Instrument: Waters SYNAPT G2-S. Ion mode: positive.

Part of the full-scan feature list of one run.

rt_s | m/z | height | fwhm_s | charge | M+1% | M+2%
256 | 270.918 | 1.1e2 | 6 | - | - | -
256 | 221.895 | 1.1e2 | 11 | - | - | -
256 | 220.906 | 1.0e2 | 13 | - | - | -
258 | 157.083 | 3.5e2 | 42 | - | - | -
258 | 149.940 | 1.7e2 | 48 | - | - | -
258 | 276.901 | 1.4e2 | 11 | - | - | -
258 | 224.927 | 1.0e2 | 21 | - | - | -
259 | 277.103 | 3.2e2 | 21 | - | - | -
259 | 156.077 | 1.3e2 | 10 | - | - | -
259 | 211.095 | 1.0e2 | 15 | - | - | -
260 | 213.921 | 1.8e2 | 11 | - | - | -
260 | 233.074 | 1.5e2 | 13 | - | - | -
260 | 272.878 | 1.3e2 | 12 | - | - | -
260 | 282.904 | 1.2e2 | 12 | - | - | -
260 | 195.042 | 1.0e2 | 9 | - | - | -
260 | 265.902 | 9.8e1 | 23 | - | - | -
260 | 275.885 | 9.4e1 | 9 | - | - | -
261 | 261.130 | 2.0e3 | 24 | 1 | 13 | -
261 | 136.931 | 5.3e2 | 358 | - | - | -
261 | 114.967 | 2.7e2 | 15 | - | - | -
261 | 239.149 | 2.6e2 | 30 | - | - | -
261 | 182.984 | 1.4e2 | 12 | - | - | -
261 | 238.888 | 1.2e2 | 14 | - | - | -
261 | 175.131 | 9.8e1 | 20 | - | - | -
262 | 242.887 | 1.4e2 | 24 | - | - | -
262 | 196.001 | 1.1e2 | 41 | - | - | -
262 | 143.959 | 1.1e2 | 31 | - | - | -
262 | 200.184 | 9.2e1 | 14 | - | - | -
263 | 189.945 | 1.3e2 | 32 | - | - | -
264 | 297.874 | 2.3e2 | 9 | - | - | -
264 | 172.954 | 2.2e2 | 15 | - | - | -
264 | 235.170 | 1.5e2 | 14 | - | - | -
264 | 240.887 | 1.4e2 | 17 | - | - | -
264 | 296.843 | 1.1e2 | 16 | - | - | -
264 | 207.946 | 1.1e2 | 15 | - | - | -
265 | 258.887 | 2.8e2 | 84 | - | - | -
265 | 197.989 | 2.2e2 | 29 | - | - | -
265 | 303.140 | 2.1e2 | 18 | - | - | -
265 | 337.126 | 1.4e2 | 19 | - | - | -
265 | 172.977 | 1.3e2 | 18 | - | - | -
265 | 102.971 | 1.3e2 | 19 | - | - | -
265 | 270.916 | 1.2e2 | 20 | - | - | -
265 | 195.967 | 1.2e2 | 9 | - | - | -
265 | 223.908 | 1.1e2 | 11 | - | - | -
265 | 210.903 | 9.8e1 | 15 | - | - | -
267 | 154.968 | 1.5e2 | 35 | - | - | -
267 | 225.912 | 1.3e2 | 24 | - | - | -
267 | 259.892 | 1.1e2 | 5 | - | - | -
268 | 168.013 | 1.4e2 | 32 | - | - | -
268 | 168.926 | 1.2e2 | 18 | - | - | -
268 | 264.900 | 1.1e2 | 30 | - | - | -
268 | 260.888 | 1.0e2 | 7 | - | - | -
268 | 165.990 | 9.9e1 | 14 | - | - | -
269 | 321.151 | 4.9e2 | 19 | 1 | 22 | -
269 | 156.890 | 1.5e2 | 29 | - | - | -
269 | 180.066 | 1.1e2 | 7 | - | - | -
269 | 172.942 | 9.9e1 | 14 | - | - | -
270 | 206.153 | 1.5e2 | 41 | - | - | -
270 | 275.887 | 1.4e2 | 6 | - | - | -
270 | 119.087 | 1.3e2 | 39 | - | - | -
270 | 232.072 | 9.6e1 | 11 | - | - | -
271 | 234.940 | 1.6e2 | 9 | - | - | -
271 | 103.956 | 1.4e2 | 44 | - | - | -
271 | 225.912 | 1.3e2 | 24 | - | - | -
272 | 234.934 | 1.8e2 | 16 | - | - | -
272 | 195.958 | 1.6e2 | 50 | - | - | -
272 | 245.099 | 1.6e2 | 33 | - | - | -
272 | 344.226 | 1.5e2 | 12 | - | - | -
272 | 290.074 | 1.5e2 | 33 | - | - | -
272 | 168.955 | 1.3e2 | 26 | - | - | -
272 | 132.004 | 1.2e2 | 7 | - | - | -
272 | 218.938 | 1.2e2 | 8 | - | - | -
272 | 144.081 | 1.1e2 | 28 | - | - | -
272 | 150.915 | 1.0e2 | 18 | - | - | -
272 | 154.964 | 1.0e2 | 4 | - | - | -
272 | 153.067 | 9.4e1 | 21 | - | - | -
273 | 225.109 | 3.0e2 | 19 | - | - | -
273 | 475.324 | 2.5e2 | 24 | - | - | -
273 | 218.929 | 1.6e2 | 78 | - | - | -
273 | 159.101 | 1.1e2 | 20 | - | - | -
273 | 381.118 | 1.0e2 | 8 | - | - | -
274 | 130.159 | 4.6e2 | 30 | - | - | -
274 | 153.998 | 2.5e2 | 41 | - | - | -
274 | 229.181 | 2.0e2 | 52 | - | - | -
274 | 153.003 | 1.7e2 | 26 | - | - | -
274 | 313.905 | 1.4e2 | 52 | - | - | -
274 | 146.980 | 1.2e2 | 34 | - | - | -
274 | 208.985 | 1.0e2 | 23 | - | - | -
274 | 304.896 | 9.1e1 | 18 | - | - | -
276 | 233.183 | 3.4e2 | 38 | - | - | -
276 | 268.909 | 2.0e2 | 10 | - | - | -
276 | 162.937 | 1.6e2 | 33 | - | - | -
276 | 231.897 | 1.3e2 | 26 | - | - | -
276 | 180.990 | 1.2e2 | 59 | - | - | -
276 | 203.939 | 1.2e2 | 15 | - | - | -
276 | 194.941 | 9.6e1 | 14 | - | - | -
276 | 212.920 | 9.4e1 | 13 | - | - | -
277 | 158.096 | 6.7e2 | 68 | - | - | -
277 | 216.941 | 1.9e2 | 34 | - | - | -
277 | 215.089 | 1.3e2 | 19 | - | - | -
277 | 527.243 | 1.3e2 | 19 | - | - | -
277 | 262.861 | 1.2e2 | 20 | - | - | -
277 | 259.115 | 1.2e2 | 13 | - | - | -
277 | 139.050 | 1.1e2 | 30 | - | - | -
278 | 209.165 | 1.1e3 | 47 | - | - | -
278 | 276.896 | 1.6e2 | 26 | - | - | -
278 | 311.126 | 1.4e2 | 16 | - | - | -
278 | 125.003 | 1.2e2 | 13 | - | - | -
278 | 310.937 | 1.1e2 | 19 | - | - | -
278 | 265.902 | 1.0e2 | 10 | - | - | -
278 | 237.937 | 9.6e1 | 12 | - | - | -
279 | 175.970 | 1.3e2 | 32 | - | - | -
280 | 100.112 | 6.9e2 | 45 | - | - | -
280 | 259.963 | 2.2e2 | 143 | - | - | -
280 | 275.890 | 1.9e2 | 16 | - | - | -
280 | 224.926 | 1.1e2 | 18 | - | - | -
280 | 209.927 | 9.6e1 | 18 | - | - | -
281 | 155.975 | 3.7e2 | 166 | - | - | -
281 | 352.192 | 1.6e2 | 48 | - | - | -
281 | 247.892 | 1.5e2 | 43 | - | - | -
281 | 296.905 | 1.3e2 | 36 | - | - | -
281 | 217.859 | 1.3e2 | 15 | - | - | -
282 | 231.120 | 3.0e2 | 27 | - | - | -
282 | 210.168 | 2.6e2 | 24 | - | - | -
282 | 211.942 | 2.0e2 | 15 | - | - | -
282 | 245.078 | 1.8e2 | 24 | - | - | -
282 | 366.236 | 1.6e2 | 13 | - | - | -
282 | 186.924 | 1.4e2 | 10 | - | - | -
282 | 308.874 | 1.1e2 | 17 | - | - | -
282 | 119.088 | 1.0e2 | 15 | - | - | -
283 | 232.927 | 1.8e2 | 28 | - | - | -
283 | 244.936 | 1.2e2 | 23 | - | - | -
284 | 321.129 | 7.2e2 | 9 | - | - | -
284 | 195.088 | 3.3e2 | 22 | - | - | -
284 | 280.871 | 2.3e2 | 37 | - | - | -
284 | 172.976 | 1.7e2 | 32 | - | - | -
284 | 223.095 | 1.6e2 | 33 | - | - | -
284 | 318.055 | 1.4e2 | 10 | - | - | -
284 | 163.001 | 1.3e2 | 35 | - | - | -
284 | 133.086 | 1.3e2 | 9 | - | - | -
284 | 239.958 | 1.2e2 | 26 | - | - | -
284 | 164.945 | 9.1e1 | 10 | - | - | -
285 | 283.175 | 6.5e2 | 9 | - | - | -
285 | 328.232 | 4.6e2 | 11 | 1 | 21 | -
285 | 126.955 | 2.2e2 | 8 | - | - | -
285 | 287.887 | 1.2e2 | 21 | - | - | -
285 | 259.894 | 1.2e2 | 30 | - | - | -
285 | 194.935 | 1.2e2 | 24 | - | - | -
285 | 176.976 | 1.1e2 | 12 | - | - | -
285 | 250.955 | 1.0e2 | 13 | - | - | -
285 | 196.918 | 9.2e1 | 12 | - | - | -
286 | 248.901 | 2.5e2 | 19 | - | - | -
286 | 128.971 | 1.6e2 | 9 | - | - | -
286 | 186.185 | 1.1e2 | 12 | - | - | -
286 | 229.893 | 1.0e2 | 20 | - | - | -
287 | 225.110 | 3.2e2 | 8 | - | - | -
287 | 290.073 | 1.3e2 | 5 | - | - | -
287 | 328.877 | 1.3e2 | 14 | - | - | -
287 | 168.923 | 1.1e2 | 10 | - | - | -
287 | 284.893 | 1.1e2 | 13 | - | - | -
287 | 307.859 | 9.7e1 | 8 | - | - | -
288 | 177.949 | 3.1e2 | 156 | - | - | -
288 | 126.970 | 1.7e2 | 18 | - | - | -
288 | 336.865 | 1.4e2 | 47 | - | - | -
288 | 319.136 | 1.4e2 | 18 | - | - | -
288 | 347.166 | 1.4e2 | 9 | - | - | -
288 | 231.899 | 1.3e2 | 12 | - | - | -
288 | 296.844 | 1.1e2 | 18 | - | - | -
288 | 183.932 | 1.1e2 | 25 | - | - | -
288 | 272.878 | 1.0e2 | 4 | - | - | -
288 | 198.939 | 9.7e1 | 31 | - | - | -
288 | 264.874 | 9.3e1 | 10 | - | - | -
289 | 222.959 | 2.1e2 | 56 | - | - | -
289 | 167.019 | 1.2e2 | 19 | - | - | -
289 | 144.995 | 1.1e2 | 48 | - | - | -
289 | 266.881 | 9.8e1 | 22 | - | - | -
290 | 365.178 | 6.4e2 | 9 | - | - | -
290 | 381.150 | 2.5e2 | 10 | - | - | -
290 | 235.169 | 1.7e2 | 19 | - | - | -
290 | 388.252 | 1.7e2 | 11 | - | - | -
290 | 189.000 | 1.6e2 | 52 | - | - | -
290 | 223.906 | 1.4e2 | 44 | - | - | -
290 | 112.052 | 1.3e2 | 21 | - | - | -
290 | 247.890 | 1.3e2 | 13 | - | - | -
290 | 232.072 | 1.1e2 | 12 | - | - | -
290 | 313.901 | 9.6e1 | 7 | - | - | -
291 | 201.110 | 2.4e2 | 19 | - | - | -
291 | 142.960 | 1.5e2 | 23 | - | - | -
291 | 391.288 | 1.3e2 | 14 | - | - | -
291 | 269.915 | 1.0e2 | 9 | - | - | -
291 | 375.850 | 9.3e1 | 9 | - | - | -
291 | 146.996 | 9.1e1 | 17 | - | - | -
293 | 209.981 | 4.6e2 | 370 | - | - | -
293 | 177.957 | 2.5e2 | 158 | - | - | -
293 | 157.974 | 1.5e2 | 9 | - | - | -
293 | 276.909 | 1.4e2 | 14 | - | - | -
293 | 218.937 | 1.4e2 | 17 | - | - | -
293 | 160.965 | 1.3e2 | 24 | - | - | -
293 | 186.965 | 1.2e2 | 12 | - | - | -
293 | 193.944 | 1.0e2 | 7 | - | - | -
294 | 174.185 | 1.3e2 | 24 | - | - | -
294 | 217.860 | 1.2e2 | 19 | - | - | -
294 | 239.954 | 1.1e2 | 7 | - | - | -
294 | 284.891 | 1.1e2 | 6 | - | - | -
294 | 159.024 | 9.5e1 | 7 | - | - | -
294 | 203.108 | 9.4e1 | 7 | - | - | -
295 | 154.000 | 1.8e2 | 11 | - | - | -
295 | 170.963 | 1.5e2 | 43 | - | - | -
295 | 141.935 | 1.2e2 | 19 | - | - | -
295 | 180.993 | 1.2e2 | 10 | - | - | -
296 | 222.112 | 2.0e2 | 16 | - | - | -
296 | 258.150 | 1.4e2 | 31 | - | - | -
296 | 186.923 | 1.3e2 | 14 | - | - | -
296 | 131.084 | 1.1e2 | 40 | - | - | -
296 | 135.045 | 1.1e2 | 11 | - | - | -
296 | 153.958 | 1.0e2 | 25 | - | - | -
297 | 232.929 | 1.5e2 | 27 | - | - | -
297 | 140.996 | 1.5e2 | 28 | - | - | -
297 | 298.878 | 1.3e2 | 24 | - | - | -
297 | 256.891 | 1.2e2 | 18 | - | - | -
297 | 242.883 | 1.2e2 | 13 | - | - | -
297 | 121.968 | 1.2e2 | 40 | - | - | -
297 | 320.205 | 1.0e2 | 14 | - | - | -
298 | 268.909 | 2.1e2 | 11 | - | - | -
298 | 189.962 | 1.6e2 | 19 | - | - | -
298 | 288.923 | 1.6e2 | 21 | - | - | -
298 | 235.171 | 1.2e2 | 9 | - | - | -
298 | 300.876 | 1.1e2 | 15 | - | - | -
298 | 168.955 | 1.0e2 | 15 | - | - | -
298 | 178.991 | 9.6e1 | 9 | - | - | -
298 | 135.945 | 9.6e1 | 8 | - | - | -
298 | 430.244 | 9.0e1 | 10 | - | - | -
299 | 233.070 | 2.6e2 | 37 | - | - | -
299 | 234.932 | 1.9e2 | 31 | - | - | -
299 | 158.971 | 1.9e2 | 26 | - | - | -
299 | 275.887 | 1.3e2 | 15 | - | - | -
299 | 185.115 | 1.2e2 | 49 | - | - | -
300 | 175.970 | 2.2e2 | 6 | - | - | -
300 | 124.957 | 1.4e2 | 9 | - | - | -
300 | 169.089 | 1.4e2 | 9 | - | - | -
300 | 206.927 | 1.4e2 | 31 | - | - | -
300 | 216.099 | 1.1e2 | 16 | - | - | -
300 | 191.919 | 1.1e2 | 39 | - | - | -
300 | 100.075 | 1.0e2 | 19 | - | - | -
300 | 214.014 | 9.6e1 | 9 | - | - | -
302 | 182.986 | 1.4e2 | 72 | - | - | -
302 | 194.936 | 1.3e2 | 5 | - | - | -
302 | 269.915 | 1.2e2 | 30 | - | - | -
302 | 281.050 | 1.1e2 | 6 | - | - | -
302 | 184.957 | 9.7e1 | 9 | - | - | -
303 | 236.028 | 2.6e2 | 9 | - | - | -
303 | 172.104 | 1.5e2 | 20 | - | - | -
303 | 206.117 | 9.4e1 | 9 | - | - | -
304 | 327.073 | 1.1e3 | 4 | - | - | -
304 | 329.070 | 5.6e2 | 4 | - | - | -
304 | 257.967 | 4.1e2 | 204 | - | - | -
304 | 369.084 | 1.9e2 | 7 | - | - | -
304 | 250.180 | 1.8e2 | 4 | - | - | -
304 | 220.936 | 1.5e2 | 30 | - | - | -
304 | 238.026 | 1.5e2 | 4 | - | - | -
304 | 155.126 | 1.4e2 | 35 | - | - | -
304 | 237.908 | 1.4e2 | 44 | - | - | -
304 | 383.117 | 1.4e2 | 5 | - | - | -
304 | 215.089 | 1.3e2 | 11 | - | - | -
304 | 191.143 | 1.2e2 | 15 | - | - | -
304 | 212.966 | 1.1e2 | 7 | - | - | -
304 | 199.942 | 1.1e2 | 9 | - | - | -
305 | 228.232 | 3.7e2 | 115 | - | - | -
305 | 158.961 | 2.9e2 | 40 | - | - | -
305 | 344.227 | 2.6e2 | 8 | - | - | -
305 | 162.099 | 1.8e2 | 63 | - | - | -
305 | 154.968 | 1.4e2 | 35 | - | - | -
305 | 141.936 | 1.3e2 | 5 | - | - | -
305 | 199.945 | 1.2e2 | 12 | - | - | -
305 | 239.148 | 1.2e2 | 9 | - | - | -
305 | 187.001 | 1.2e2 | 9 | - | - | -
305 | 229.182 | 1.1e2 | 8 | - | - | -
305 | 187.924 | 9.6e1 | 13 | - | - | -
306 | 327.201 | 1.5e3 | 5 | - | - | -
306 | 289.125 | 2.0e2 | 15 | - | - | -
306 | 133.086 | 1.8e2 | 5 | - | - | -
306 | 197.989 | 1.7e2 | 103 | - | - | -
306 | 147.030 | 1.5e2 | 11 | - | - | -
306 | 276.904 | 1.3e2 | 24 | - | - | -
306 | 180.990 | 1.1e2 | 12 | - | - | -
307 | 365.157 | 1.4e3 | 5 | 1 | 18 | -
307 | 171.099 | 1.2e3 | 24 | - | - | -
307 | 372.259 | 1.1e3 | 7 | 1 | 17 | -
307 | 213.110 | 2.2e2 | 29 | - | - | -
307 | 165.983 | 1.4e2 | 21 | - | - | -
307 | 172.955 | 1.4e2 | 6 | - | - | -
307 | 177.113 | 1.3e2 | 9 | - | - | -
307 | 318.054 | 1.3e2 | 11 | - | - | -
307 | 168.925 | 1.2e2 | 17 | - | - | -
307 | 321.152 | 1.2e2 | 7 | - | - | -
307 | 218.940 | 1.1e2 | 8 | - | - | -
308 | 275.146 | 2.7e2 | 10 | - | - | -
308 | 220.933 | 2.0e2 | 11 | - | - | -
308 | 210.950 | 1.8e2 | 31 | - | - | -
308 | 391.194 | 1.8e2 | 8 | - | - | -
308 | 309.064 | 9.8e1 | 11 | - | - | -
309 | 409.204 | 8.6e2 | 8 | 1 | 16 | -
309 | 165.901 | 2.0e2 | 11 | - | - | -
309 | 158.974 | 1.4e2 | 8 | - | - | -
309 | 230.958 | 1.2e2 | 12 | - | - | -
309 | 230.143 | 1.2e2 | 13 | - | - | -
311 | 432.279 | 3.4e2 | 6 | - | - | -
311 | 425.177 | 2.2e2 | 10 | - | - | -
311 | 363.161 | 2.1e2 | 14 | - | - | -
311 | 267.131 | 1.6e2 | 11 | - | - | -
311 | 103.956 | 1.6e2 | 36 | - | - | -
311 | 404.250 | 1.3e2 | 7 | - | - | -
311 | 156.077 | 1.3e2 | 20 | - | - | -
311 | 145.989 | 1.1e2 | 11 | - | - | -
311 | 293.108 | 1.0e2 | 10 | - | - | -
311 | 423.220 | 9.7e1 | 12 | - | - | -
312 | 267.952 | 3.2e2 | 180 | - | - | -
312 | 139.963 | 2.1e2 | 12 | - | - | -
312 | 143.997 | 1.9e2 | 83 | - | - | -
312 | 141.071 | 1.4e2 | 16 | - | - | -
312 | 150.026 | 1.3e2 | 11 | - | - | -
312 | 185.114 | 1.1e2 | 12 | - | - | -
312 | 110.009 | 1.1e2 | 15 | - | - | -
313 | 254.117 | 3.0e2 | 4 | - | - | -
313 | 287.889 | 2.0e2 | 15 | - | - | -
313 | 211.940 | 1.6e2 | 56 | - | - | -
313 | 231.897 | 1.4e2 | 17 | - | - | -
313 | 157.961 | 1.2e2 | 6 | - | - | -
313 | 191.918 | 1.1e2 | 20 | - | - | -
313 | 234.866 | 9.9e1 | 14 | - | - | -
313 | 164.947 | 9.3e1 | 11 | - | - | -
314 | 152.979 | 1.9e2 | 22 | - | - | -
314 | 235.169 | 1.5e2 | 27 | - | - | -
314 | 183.933 | 1.4e2 | 34 | - | - | -
315 | 183.095 | 2.2e2 | 26 | - | - | -
315 | 158.971 | 1.9e2 | 26 | - | - | -
315 | 393.214 | 1.7e2 | 4 | - | - | -
315 | 212.016 | 1.6e2 | 50 | - | - | -
315 | 239.957 | 1.5e2 | 53 | - | - | -
315 | 264.900 | 1.4e2 | 17 | - | - | -
315 | 251.124 | 1.2e2 | 16 | - | - | -
315 | 208.957 | 1.0e2 | 15 | - | - | -
315 | 188.937 | 1.0e2 | 17 | - | - | -
315 | 283.175 | 9.7e1 | 10 | - | - | -
315 | 217.859 | 9.3e1 | 10 | - | - | -
316 | 313.906 | 1.9e2 | 46 | - | - | -
316 | 107.951 | 1.6e2 | 93 | - | - | -
316 | 298.878 | 1.5e2 | 14 | - | - | -
316 | 143.960 | 1.3e2 | 40 | - | - | -
316 | 141.936 | 1.0e2 | 7 | - | - | -
316 | 169.088 | 9.4e1 | 8 | - | - | -
317 | 340.259 | 6.7e2 | 11 | 1 | 26 | -
317 | 161.133 | 1.6e2 | 65 | - | - | -
318 | 362.240 | 8.5e2 | 10 | 1 | 22 | -
318 | 352.194 | 1.7e2 | 34 | - | - | -
318 | 196.002 | 1.5e2 | 38 | - | - | -
318 | 257.100 | 1.5e2 | 13 | - | - | -
318 | 124.957 | 9.7e1 | 19 | - | - | -
318 | 169.978 | 9.5e1 | 14 | - | - | -
318 | 233.101 | 9.1e1 | 12 | - | - | -
320 | 154.990 | 3.6e2 | 62 | - | - | -
320 | 231.099 | 2.9e2 | 18 | - | - | -
320 | 162.999 | 1.6e2 | 32 | - | - | -
320 | 131.085 | 1.3e2 | 9 | - | - | -
320 | 124.087 | 1.2e2 | 24 | - | - | -
320 | 219.932 | 1.2e2 | 10 | - | - | -
320 | 128.019 | 1.1e2 | 20 | - | - | -
320 | 212.965 | 1.0e2 | 15 | - | - | -
320 | 223.093 | 9.6e1 | 8 | - | - | -
321 | 199.151 | 2.5e2 | 19 | - | - | -
321 | 192.944 | 2.2e2 | 12 | - | - | -
321 | 172.953 | 1.8e2 | 18 | - | - | -
321 | 148.019 | 1.7e2 | 72 | - | - | -
321 | 256.890 | 1.2e2 | 8 | - | - | -
321 | 157.962 | 1.2e2 | 18 | - | - | -
321 | 119.049 | 1.2e2 | 20 | - | - | -
321 | 187.002 | 9.1e1 | 15 | - | - | -
322 | 457.266 | 2.4e2 | 11 | - | - | -
322 | 111.984 | 1.5e2 | 34 | - | - | -
322 | 245.078 | 1.4e2 | 29 | - | - | -
322 | 208.986 | 1.3e2 | 11 | - | - | -
322 | 140.994 | 1.2e2 | 17 | - | - | -
323 | 277.096 | 5.9e2 | 16 | - | - | -
323 | 290.075 | 2.2e2 | 12 | - | - | -
323 | 153.003 | 1.6e2 | 33 | - | - | -
323 | 168.925 | 1.6e2 | 18 | - | - | -
323 | 318.056 | 1.5e2 | 11 | - | - | -
323 | 168.955 | 1.4e2 | 27 | - | - | -
323 | 132.976 | 1.0e2 | 13 | - | - | -
323 | 139.050 | 9.0e1 | 24 | - | - | -
324 | 214.917 | 6.1e2 | 164 | - | - | -
324 | 129.979 | 1.7e2 | 46 | - | - | -
324 | 217.130 | 1.6e2 | 19 | - | - | -
324 | 142.961 | 1.4e2 | 30 | - | - | -
324 | 267.128 | 1.3e2 | 19 | - | - | -
324 | 175.970 | 1.2e2 | 15 | - | - | -
324 | 194.940 | 1.1e2 | 23 | - | - | -
324 | 121.967 | 1.1e2 | 17 | - | - | -
325 | 371.227 | 1.8e3 | 6 | 1 | 20 | -
325 | 409.182 | 1.7e3 | 6 | 1 | 19 | -
